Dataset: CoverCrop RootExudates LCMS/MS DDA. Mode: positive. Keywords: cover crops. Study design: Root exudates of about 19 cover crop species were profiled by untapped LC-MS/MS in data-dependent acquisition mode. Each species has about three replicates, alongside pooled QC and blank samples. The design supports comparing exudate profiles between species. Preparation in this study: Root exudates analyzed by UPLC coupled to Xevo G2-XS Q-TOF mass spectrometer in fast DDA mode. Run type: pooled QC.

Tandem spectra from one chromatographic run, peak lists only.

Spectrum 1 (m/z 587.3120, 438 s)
587.3132 = 840
582.9384 = 341
559.8351 = 295
547.1078 = 272
489.1986 = 221
451.1581 = 217
413.1401 = 249
376.0971 = 263
371.1092 = 240
276.1353 = 267
266.1130 = 369
232.0697 = 226
207.0690 = 1000
149.0249 = 604

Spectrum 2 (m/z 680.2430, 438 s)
680.2374 = 96
645.2181 = 298
569.1639 = 270
472.1631 = 94
471.1679 = 90
414.1373 = 207
414.1217 = 231
413.1243 = 1000
355.0850 = 149
265.1106 = 540
251.0846 = 92
207.0749 = 188
207.0640 = 248
157.0484 = 240

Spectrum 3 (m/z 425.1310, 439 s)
379.1975 = 387
350.1458 = 404
343.2439 = 363
333.2082 = 396
305.1099 = 462
304.1489 = 363
283.1917 = 396
278.1341 = 701
271.0645 = 462
259.1342 = 495
223.0836 = 404
219.0868 = 462
133.1124 = 429
101.0635 = 1000

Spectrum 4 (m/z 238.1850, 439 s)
223.1306 = 1000
222.1275 = 660
211.1310 = 327
209.1225 = 576
209.1115 = 285
209.0803 = 267
196.1147 = 355
191.0845 = 316
107.0872 = 314
105.0339 = 300
97.1053 = 306
93.0700 = 355
83.0839 = 341
69.0702 = 786

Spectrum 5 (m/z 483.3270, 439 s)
483.3275 = 547
467.2471 = 489
466.2583 = 482
465.3032 = 439
443.1774 = 363
406.2090 = 361
355.0894 = 531
339.1575 = 425
243.1429 = 432
237.0775 = 425
117.1001 = 689
117.0914 = 1000
104.0545 = 489
59.0525 = 392

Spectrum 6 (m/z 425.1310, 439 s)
397.2072 = 373
343.2104 = 303
281.2126 = 324
278.1410 = 1000
277.0817 = 317
273.1655 = 324
259.1326 = 923
199.0886 = 338
163.0849 = 261
151.1163 = 296
123.0833 = 317
117.0723 = 282
99.0509 = 289
81.0761 = 345

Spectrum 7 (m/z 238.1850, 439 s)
223.1384 = 1000
222.1292 = 881
198.0435 = 323
196.1137 = 318
143.0729 = 187
136.0546 = 196
116.1095 = 787
100.0715 = 217
97.1100 = 183
97.0998 = 557
97.0649 = 387
93.0710 = 615
93.0647 = 364
83.0801 = 213

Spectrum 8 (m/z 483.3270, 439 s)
483.3222 = 503
475.2091 = 319
466.2507 = 325
448.2761 = 340
425.1637 = 545
405.1986 = 346
392.1393 = 299
295.1596 = 267
264.0689 = 262
259.2188 = 319
248.0804 = 361
195.0993 = 304
117.0918 = 1000
59.0477 = 241

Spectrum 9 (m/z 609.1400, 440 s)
551.1331 = 118
461.1597 = 125
461.1423 = 319
453.1170 = 309
403.1045 = 187
385.0885 = 427
266.1175 = 99
265.1064 = 1000
247.0573 = 133
207.0733 = 199
207.0624 = 286
179.0325 = 813
157.0497 = 242
149.0251 = 142

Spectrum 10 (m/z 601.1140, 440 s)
583.3038 = 62
454.1231 = 133
453.1176 = 1000
436.1121 = 141
435.1067 = 898
396.0877 = 88
395.0917 = 173
395.0703 = 865
305.0979 = 173
247.0681 = 232
247.0576 = 491
244.1654 = 61
207.0663 = 465
149.0246 = 188

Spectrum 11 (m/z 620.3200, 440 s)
603.4281 = 400
602.4014 = 504
589.2731 = 430
562.4860 = 615
538.1391 = 1000
532.2894 = 385
505.2260 = 555
434.3219 = 371
405.1651 = 371
384.1801 = 371
328.2528 = 422
317.1483 = 467
207.0624 = 607
113.0622 = 756

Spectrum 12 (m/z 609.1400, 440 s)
527.1293 = 98
461.1406 = 474
453.1276 = 80
453.1138 = 284
403.1059 = 269
385.0912 = 320
305.1044 = 158
265.1086 = 1000
229.0465 = 83
207.0785 = 107
207.0656 = 449
179.0319 = 655
157.0480 = 153
149.0236 = 164

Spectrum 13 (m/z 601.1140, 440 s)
454.1205 = 278
453.1182 = 659
436.1141 = 204
436.1000 = 83
435.1078 = 607
396.0763 = 163
395.0745 = 1000
305.0973 = 301
265.1189 = 71
247.0708 = 102
247.0556 = 494
229.0463 = 99
207.0649 = 543
149.0218 = 211

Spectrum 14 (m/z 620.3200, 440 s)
609.2881 = 389
554.0634 = 425
463.2297 = 513
438.7384 = 522
438.2326 = 389
437.2431 = 1000
316.1370 = 460
306.1407 = 416
260.0581 = 416
213.0126 = 402
207.0671 = 894
191.1364 = 443
135.0798 = 381
133.0860 = 398

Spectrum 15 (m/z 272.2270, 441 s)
256.2178 = 94
255.1356 = 52
191.0855 = 53
176.0407 = 62
174.1281 = 51
174.1212 = 56
174.0243 = 125
174.0158 = 215
147.0991 = 52
146.0304 = 123
127.0586 = 61
104.0710 = 1000
71.0872 = 76
58.0666 = 352

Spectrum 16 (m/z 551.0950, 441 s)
523.2719 = 23
511.1631 = 99
435.1053 = 59
413.1207 = 78
385.0878 = 51
363.1039 = 42
230.0504 = 142
229.0479 = 1000
207.0669 = 311
180.0370 = 27
179.0326 = 342
171.0073 = 73
157.0510 = 36
149.0228 = 127

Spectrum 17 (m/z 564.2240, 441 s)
471.3472 = 25
323.1465 = 163
266.1108 = 174
265.1082 = 1000
208.0623 = 48
207.0658 = 989
189.0675 = 26
150.0241 = 22
149.0243 = 438
117.0923 = 44

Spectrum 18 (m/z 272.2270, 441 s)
257.2226 = 58
256.0973 = 70
244.2006 = 37
242.2005 = 36
228.1823 = 48
186.1315 = 48
174.0190 = 492
160.1077 = 41
147.0973 = 33
132.0838 = 35
113.0658 = 93
104.0723 = 1000
58.0710 = 114
58.0648 = 160

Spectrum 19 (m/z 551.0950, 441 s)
511.1659 = 57
435.1095 = 73
414.1345 = 26
413.1237 = 101
385.0879 = 30
363.1077 = 45
355.0857 = 37
230.0535 = 81
229.0478 = 1000
208.0685 = 33
207.0661 = 305
179.0319 = 477
171.0067 = 60
149.0255 = 99

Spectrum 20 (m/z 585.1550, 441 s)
567.2416 = 302
562.8094 = 279
545.1480 = 814
545.1233 = 256
544.1476 = 1000
477.2867 = 242
471.1620 = 298
448.2397 = 265
393.2768 = 256
324.1684 = 251
265.1208 = 676
265.1074 = 699
207.0730 = 373
207.0618 = 636

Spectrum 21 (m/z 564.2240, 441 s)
518.1840 = 47
460.2711 = 35
355.0960 = 25
323.1488 = 143
266.1158 = 80
265.1067 = 1000
208.0716 = 35
207.0656 = 986
189.0541 = 33
150.0239 = 24
149.0255 = 595
117.0895 = 51
83.0893 = 23
59.0495 = 22

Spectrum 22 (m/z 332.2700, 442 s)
297.1999 = 23
276.1034 = 30
251.1547 = 33
250.2340 = 20
233.1240 = 43
204.9791 = 86
162.0583 = 21
143.0954 = 20
126.1265 = 56
124.1098 = 34
124.0388 = 29
122.1049 = 32
119.0970 = 26
112.1137 = 1000

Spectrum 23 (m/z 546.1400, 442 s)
475.1017 = 40
414.1215 = 44
413.1436 = 47
413.1218 = 246
364.1127 = 35
363.1076 = 373
355.0829 = 203
305.0688 = 73
265.1066 = 45
208.0706 = 63
207.0657 = 1000
157.0493 = 152
149.0241 = 426
99.0107 = 55

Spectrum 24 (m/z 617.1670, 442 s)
453.1139 = 98
443.1206 = 51
421.1536 = 129
403.1022 = 760
353.0849 = 107
266.1162 = 80
266.1062 = 56
265.1077 = 1000
238.0836 = 52
233.1707 = 87
215.0953 = 81
207.0671 = 190
207.0580 = 79
149.0206 = 95

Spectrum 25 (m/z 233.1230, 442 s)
218.1248 = 91
217.1239 = 1000
175.1134 = 136
174.1041 = 90
163.1145 = 254
149.1051 = 150
149.0952 = 567
148.0944 = 70
147.0814 = 220
145.0748 = 72
131.0966 = 101
130.0783 = 81
119.0870 = 335
105.0687 = 131

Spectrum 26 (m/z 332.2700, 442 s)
332.2679 = 65
315.2113 = 40
251.2142 = 35
207.0766 = 35
204.9843 = 178
204.9744 = 45
181.1450 = 60
163.0997 = 43
149.0206 = 42
126.1266 = 83
122.0985 = 69
112.1132 = 1000
110.1012 = 43
91.0537 = 36

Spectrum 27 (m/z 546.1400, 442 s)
511.1228 = 41
414.1227 = 65
413.1234 = 299
363.1088 = 317
355.0884 = 93
355.0753 = 61
305.0663 = 46
297.0407 = 43
208.0765 = 64
208.0655 = 47
207.0659 = 1000
189.0610 = 37
157.0505 = 209
149.0224 = 337

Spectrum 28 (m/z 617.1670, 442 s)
453.1113 = 121
443.1316 = 57
421.1458 = 101
404.1038 = 94
403.1003 = 677
305.1047 = 92
293.0818 = 53
265.1073 = 1000
229.0452 = 73
215.0926 = 52
207.0648 = 195
157.0572 = 50
153.0982 = 50
149.0319 = 81

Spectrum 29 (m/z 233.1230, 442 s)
217.1315 = 360
217.1202 = 1000
174.1020 = 266
163.1121 = 307
149.1128 = 283
149.0957 = 561
147.0841 = 265
147.0718 = 202
145.0992 = 239
121.1014 = 207
121.0689 = 232
119.0893 = 267
119.0825 = 311
117.0686 = 236

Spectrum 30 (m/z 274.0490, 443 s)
231.1993 = 75
216.1796 = 60
188.1440 = 47
176.0339 = 66
175.1288 = 45
175.0220 = 63
174.0197 = 1000
160.1087 = 53
159.1219 = 36
148.1079 = 60
146.0234 = 54
109.1022 = 37
107.0934 = 50
103.0170 = 86
